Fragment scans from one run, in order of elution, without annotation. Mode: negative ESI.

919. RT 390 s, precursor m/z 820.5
126.9 | 436; 290.8 | 170; 292.8 | 176; 309.8 | 65; 310.8 | 161; 311.8 | 118; 311.8 | 104; 312.8 | 195; 474.7 | 81; 601.7 | 99; 602.7 | 619; 602.7 | 75; 603.7 | 355; 604.7 | 1000; 605.7 | 143; 606.7 | 256; 820.5 | 162

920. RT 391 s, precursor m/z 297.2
297.2 | 1000

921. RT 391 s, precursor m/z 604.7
114.0 | 267; 115.0 | 325; 126.9 | 1000; 262.9 | 300; 264.9 | 246; 270.8 | 267; 289.9 | 183; 294.8 | 196; 311.8 | 262; 312.8 | 267; 313.8 | 246; 314.8 | 521; 316.8 | 208; 358.8 | 158; 396.7 | 275

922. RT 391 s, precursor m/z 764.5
126.9 | 975; 290.8 | 271; 304.9 | 296; 332.8 | 296; 384.8 | 465; 452.8 | 264; 457.7 | 277; 460.7 | 340; 461.8 | 314; 462.8 | 434; 464.7 | 409; 500.7 | 516; 501.7 | 314; 502.7 | 1000; 503.7 | 390; 504.7 | 503; 549.7 | 233; 580.6 | 239; 582.6 | 812; 584.6 | 862; 638.5 | 245; 640.5 | 289; 762.6 | 277; 764.5 | 855

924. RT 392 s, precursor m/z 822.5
126.9 | 394; 204.9 | 35; 286.8 | 30; 289.9 | 31; 290.8 | 261; 292.8 | 133; 310.8 | 135; 311.8 | 74; 312.8 | 268; 314.8 | 120; 323.9 | 30; 601.7 | 78; 602.7 | 219; 603.7 | 290; 604.7 | 1000; 605.7 | 480; 606.7 | 877; 606.7 | 36; 606.7 | 44; 607.7 | 78; 608.7 | 67; 608.7 | 40; 608.7 | 34; 820.5 | 40; 822.5 | 154

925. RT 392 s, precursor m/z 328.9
172.8 | 1000

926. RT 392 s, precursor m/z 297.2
183.0 | 92; 297.2 | 1000

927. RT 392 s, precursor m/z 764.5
126.9 | 808; 216.8 | 335; 252.8 | 248; 332.8 | 311; 458.7 | 379; 460.7 | 298; 462.7 | 292; 502.7 | 833; 504.7 | 453; 558.6 | 236; 582.6 | 453; 584.6 | 665; 680.6 | 236; 762.5 | 298; 764.5 | 1000

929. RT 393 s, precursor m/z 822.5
126.9 | 373; 290.8 | 157; 292.8 | 80; 309.8 | 39; 310.8 | 96; 312.8 | 193; 314.8 | 51; 528.7 | 36; 602.7 | 151; 603.7 | 176; 604.7 | 1000; 605.7 | 301; 606.7 | 512; 607.7 | 50; 608.7 | 65; 820.5 | 32; 822.5 | 156

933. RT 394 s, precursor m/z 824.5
126.9 | 459; 290.8 | 146; 292.8 | 191; 310.8 | 64; 311.8 | 66; 312.8 | 206; 313.8 | 32; 314.8 | 70; 477.8 | 34; 478.7 | 35; 602.7 | 74; 603.7 | 80; 604.7 | 602; 605.7 | 308; 606.7 | 1000; 606.7 | 34; 607.7 | 192; 608.7 | 215; 608.7 | 43; 609.7 | 42; 822.5 | 77; 824.5 | 132

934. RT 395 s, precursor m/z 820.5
126.9 | 421; 290.8 | 215; 292.8 | 125; 310.8 | 130; 311.8 | 55; 312.8 | 135; 314.8 | 58; 476.7 | 88; 601.7 | 135; 602.6 | 32; 602.7 | 625; 603.7 | 397; 604.7 | 1000; 605.7 | 168; 606.7 | 239; 606.7 | 31; 820.5 | 137

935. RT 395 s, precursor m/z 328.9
172.8 | 1000

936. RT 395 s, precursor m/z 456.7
115.0 | 1000; 126.9 | 694; 278.9 | 469

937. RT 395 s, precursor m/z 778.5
126.9 | 1000; 164.9 | 82; 238.8 | 98; 246.8 | 113; 290.8 | 98; 297.1 | 153; 312.8 | 157; 517.0 | 106; 557.7 | 84; 558.7 | 250; 559.7 | 91; 560.7 | 253; 560.7 | 421; 560.7 | 82; 562.7 | 153; 604.7 | 155; 605.7 | 140; 606.7 | 124; 608.7 | 82; 776.6 | 93; 778.6 | 126

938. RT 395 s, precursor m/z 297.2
183.0 | 143; 297.2 | 1000

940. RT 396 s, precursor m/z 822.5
126.9 | 350; 290.8 | 123; 292.8 | 113; 310.8 | 87; 311.8 | 59; 312.8 | 201; 314.8 | 44; 602.7 | 190; 603.7 | 207; 604.7 | 1000; 605.7 | 225; 606.7 | 676; 607.7 | 39; 608.7 | 81; 820.5 | 53; 822.5 | 153

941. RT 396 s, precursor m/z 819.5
126.9 | 436; 290.8 | 160; 292.8 | 48; 309.8 | 54; 310.8 | 237; 311.8 | 64; 312.8 | 138; 601.7 | 256; 602.7 | 714; 603.7 | 502; 604.6 | 32; 604.7 | 1000; 605.7 | 184; 606.7 | 94

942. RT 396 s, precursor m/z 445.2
298.2 | 1000

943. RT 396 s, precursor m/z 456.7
114.0 | 745; 115.0 | 598; 126.9 | 1000; 162.8 | 402; 212.9 | 382; 214.9 | 637

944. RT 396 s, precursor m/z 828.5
126.9 | 817; 290.8 | 132; 292.8 | 277; 312.8 | 226; 313.8 | 50; 314.8 | 266; 442.7 | 33; 480.7 | 47; 534.7 | 63; 606.7 | 973; 607.7 | 214; 608.7 | 1000; 608.7 | 80; 608.7 | 40; 609.7 | 90; 610.7 | 74; 612.7 | 45; 826.5 | 210; 828.5 | 100

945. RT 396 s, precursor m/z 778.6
126.9 | 1000; 216.8 | 145; 292.8 | 198; 311.8 | 125; 312.8 | 213; 392.7 | 133; 433.8 | 130; 558.7 | 136; 558.7 | 229; 559.7 | 145; 560.7 | 139; 560.7 | 450; 561.7 | 246; 561.8 | 127; 562.7 | 521; 604.7 | 122; 606.7 | 178; 778.6 | 110

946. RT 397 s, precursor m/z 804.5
126.9 | 1000; 228.8 | 150; 230.8 | 165; 234.9 | 162; 277.2 | 222; 310.8 | 165; 312.8 | 188; 388.8 | 184; 432.8 | 474; 472.7 | 139; 511.7 | 184; 513.7 | 248; 675.6 | 248; 677.6 | 432; 678.6 | 177; 679.6 | 556; 802.5 | 267; 804.5 | 782

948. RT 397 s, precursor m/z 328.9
172.8 | 1000; 328.9 | 639

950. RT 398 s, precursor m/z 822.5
126.9 | 470; 290.8 | 141; 292.8 | 143; 310.8 | 69; 311.8 | 51; 312.8 | 130; 314.8 | 53; 601.7 | 38; 602.7 | 273; 603.7 | 313; 604.7 | 1000; 605.7 | 304; 606.7 | 779; 607.7 | 78; 608.7 | 58; 820.5 | 54; 822.5 | 165

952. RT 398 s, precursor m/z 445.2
115.0 | 661; 126.9 | 597; 297.2 | 1000; 299.1 | 645

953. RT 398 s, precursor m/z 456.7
115.0 | 1000; 212.9 | 958

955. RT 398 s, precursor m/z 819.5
126.9 | 467; 284.8 | 50; 290.8 | 201; 292.8 | 105; 309.8 | 84; 310.8 | 152; 311.8 | 96; 312.8 | 89; 395.8 | 35; 476.8 | 40; 601.7 | 196; 602.7 | 687; 603.7 | 444; 604.7 | 1000; 605.7 | 190; 606.7 | 66; 819.5 | 68

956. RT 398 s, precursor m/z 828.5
126.9 | 513; 270.8 | 35; 290.8 | 114; 292.8 | 271; 297.2 | 104; 312.8 | 61; 313.8 | 49; 314.8 | 138; 315.8 | 52; 372.7 | 45; 442.8 | 36; 478.7 | 42; 606.7 | 773; 607.6 | 36; 607.7 | 173; 608.7 | 1000; 608.7 | 77; 609.7 | 118; 609.7 | 36; 610.7 | 36; 826.5 | 178; 828.5 | 82

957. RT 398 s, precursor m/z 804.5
126.9 | 1000; 310.8 | 183; 311.8 | 202; 312.8 | 268; 432.8 | 484; 434.8 | 371; 512.7 | 253; 516.7 | 197; 546.7 | 197; 555.7 | 183; 557.7 | 282; 559.7 | 235; 586.6 | 253; 588.6 | 211; 675.6 | 455; 676.6 | 174; 677.6 | 526; 678.6 | 197; 679.6 | 366; 804.5 | 986

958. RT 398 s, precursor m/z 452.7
126.9 | 1000

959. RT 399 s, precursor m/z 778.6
126.9 | 1000; 266.9 | 250; 284.8 | 263; 290.8 | 335; 310.8 | 243; 312.8 | 415; 344.5 | 408; 468.8 | 276; 516.7 | 585; 518.7 | 296; 548.9 | 342; 558.7 | 790; 560.7 | 349; 560.7 | 493; 561.7 | 770; 562.6 | 309; 562.7 | 276; 596.6 | 316; 598.6 | 401; 604.7 | 599; 606.7 | 493; 607.7 | 303; 778.5 | 309

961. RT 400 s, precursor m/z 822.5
126.9 | 370; 290.8 | 143; 292.8 | 120; 310.8 | 113; 311.8 | 41; 312.8 | 164; 314.8 | 47; 602.7 | 232; 603.7 | 185; 604.7 | 1000; 605.7 | 225; 606.7 | 669; 607.7 | 71; 608.7 | 58; 820.5 | 55; 822.5 | 121

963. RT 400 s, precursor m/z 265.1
265.1 | 1000

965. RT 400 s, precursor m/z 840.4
126.9 | 287; 230.8 | 124; 240.8 | 166; 297.2 | 276; 298.1 | 132; 311.2 | 166; 408.8 | 113; 410.8 | 245; 459.7 | 113; 461.7 | 127; 538.7 | 346; 539.7 | 290; 540.7 | 1000; 541.7 | 200; 542.7 | 966; 544.6 | 287; 758.5 | 299; 838.4 | 262; 840.4 | 355; 840.6 | 110

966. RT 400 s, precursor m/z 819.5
126.9 | 446; 290.8 | 262; 292.8 | 49; 309.8 | 56; 310.8 | 240; 311.8 | 76; 312.8 | 109; 476.7 | 36; 601.7 | 216; 602.7 | 778; 603.7 | 482; 604.7 | 1000; 605.7 | 196; 606.7 | 98; 819.5 | 79

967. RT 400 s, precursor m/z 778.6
126.9 | 1000; 147.0 | 204; 218.8 | 200; 242.8 | 213; 267.1 | 178; 290.8 | 204; 292.8 | 191; 314.8 | 422; 376.8 | 231; 472.7 | 187; 500.7 | 164; 514.7 | 307; 515.7 | 329; 516.7 | 547; 518.7 | 169; 558.7 | 182; 558.7 | 169; 559.7 | 249; 560.7 | 418; 560.7 | 222; 584.6 | 236; 596.6 | 267; 597.6 | 191; 598.6 | 231; 604.7 | 169; 606.7 | 204; 776.6 | 240; 778.6 | 276

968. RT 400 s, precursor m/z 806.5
126.9 | 1000; 265.1 | 251; 297.2 | 521; 312.8 | 436; 433.7 | 411; 434.8 | 479; 475.8 | 245; 514.7 | 301; 557.7 | 344; 677.6 | 344; 678.6 | 485; 679.6 | 749; 681.6 | 276; 804.5 | 736; 806.5 | 613; 806.5 | 362

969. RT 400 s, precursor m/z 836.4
126.9 | 451; 265.2 | 162; 297.2 | 166; 390.7 | 188; 408.8 | 173; 536.7 | 162; 537.7 | 303; 538.7 | 1000; 539.7 | 336; 540.7 | 505; 670.5 | 134; 756.5 | 354; 834.4 | 141; 836.4 | 339

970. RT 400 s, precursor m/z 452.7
126.9 | 1000; 212.9 | 327

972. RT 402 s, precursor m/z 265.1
126.9 | 269; 265.1 | 1000

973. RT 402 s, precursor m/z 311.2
126.9 | 174; 183.0 | 168; 311.1 | 133; 311.2 | 558; 311.2 | 1000

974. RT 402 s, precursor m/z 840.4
126.9 | 556; 166.9 | 232; 311.2 | 192; 311.2 | 434; 390.7 | 227; 408.8 | 344; 537.7 | 197; 538.7 | 843; 539.7 | 444; 540.7 | 1000; 541.7 | 874; 542.7 | 970; 543.7 | 232; 544.7 | 227; 758.5 | 242; 760.5 | 389; 838.4 | 798; 840.4 | 687

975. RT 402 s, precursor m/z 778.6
126.9 | 1000; 159.0 | 136; 234.5 | 150; 265.1 | 154; 303.8 | 210; 312.8 | 175; 314.8 | 248; 449.8 | 157; 489.9 | 150; 502.7 | 168; 514.7 | 213; 516.7 | 262; 518.7 | 185; 558.7 | 182; 560.7 | 280; 560.7 | 178; 561.7 | 147; 561.7 | 287; 562.7 | 332; 584.6 | 164; 598.6 | 140; 604.7 | 227; 778.5 | 185; 778.6 | 182

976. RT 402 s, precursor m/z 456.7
115.0 | 527; 126.9 | 1000; 248.9 | 567

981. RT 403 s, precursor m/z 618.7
111.0 | 100; 115.0 | 430; 126.9 | 386; 262.9 | 294; 269.8 | 156; 270.8 | 599; 272.8 | 135; 297.2 | 133; 312.8 | 258; 313.8 | 182; 314.8 | 1000; 315.8 | 138; 316.8 | 340; 394.7 | 317; 395.7 | 220; 396.7 | 202; 448.4 | 105

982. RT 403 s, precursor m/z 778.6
126.9 | 1000; 240.8 | 158; 312.8 | 306; 312.8 | 158; 314.8 | 151; 316.9 | 134; 444.8 | 134; 446.8 | 131; 472.7 | 179; 501.7 | 148; 502.7 | 241; 504.7 | 144; 515.7 | 203; 516.7 | 199; 558.7 | 326; 560.7 | 347; 582.6 | 155; 584.6 | 131; 596.6 | 144; 596.6 | 165; 598.6 | 179; 604.7 | 306; 606.7 | 186; 778.5 | 151; 778.6 | 454

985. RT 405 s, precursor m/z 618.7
114.0 | 152; 115.0 | 238; 126.9 | 379; 197.9 | 54; 214.8 | 57; 233.9 | 56; 234.9 | 68; 234.9 | 78; 236.9 | 73; 262.9 | 234; 264.9 | 141; 268.8 | 63; 269.8 | 74; 270.8 | 177; 271.8 | 63; 272.8 | 88; 312.8 | 249; 313.8 | 189; 314.8 | 1000; 315.8 | 124; 316.8 | 289; 394.7 | 241; 395.7 | 120; 396.7 | 185

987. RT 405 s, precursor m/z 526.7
126.9 | 1000; 287.0 | 144

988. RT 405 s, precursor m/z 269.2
268.7 | 98; 269.2 | 105; 269.2 | 1000

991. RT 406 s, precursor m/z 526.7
126.9 | 1000; 161.0 | 235

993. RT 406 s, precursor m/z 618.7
114.0 | 220; 115.0 | 769; 126.9 | 347; 172.8 | 92; 190.9 | 116; 192.9 | 147; 216.8 | 166; 234.9 | 147; 236.9 | 182; 243.0 | 87; 262.9 | 135; 263.9 | 182; 264.9 | 319; 270.8 | 203; 272.8 | 123; 312.8 | 520; 313.8 | 95; 313.8 | 250; 314.8 | 1000; 315.8 | 102; 316.8 | 482; 373.9 | 99; 394.7 | 461; 395.7 | 161; 396.7 | 267

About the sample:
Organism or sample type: Asparagopsis taxiformis
Acquired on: Bruker timsTOF
Preparation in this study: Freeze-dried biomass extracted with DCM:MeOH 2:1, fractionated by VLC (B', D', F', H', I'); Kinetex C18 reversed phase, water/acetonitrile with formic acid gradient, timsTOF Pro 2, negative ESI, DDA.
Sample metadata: sampling year: 2021; time: Fall; material: gametophyte thalli; sample source: sample
Data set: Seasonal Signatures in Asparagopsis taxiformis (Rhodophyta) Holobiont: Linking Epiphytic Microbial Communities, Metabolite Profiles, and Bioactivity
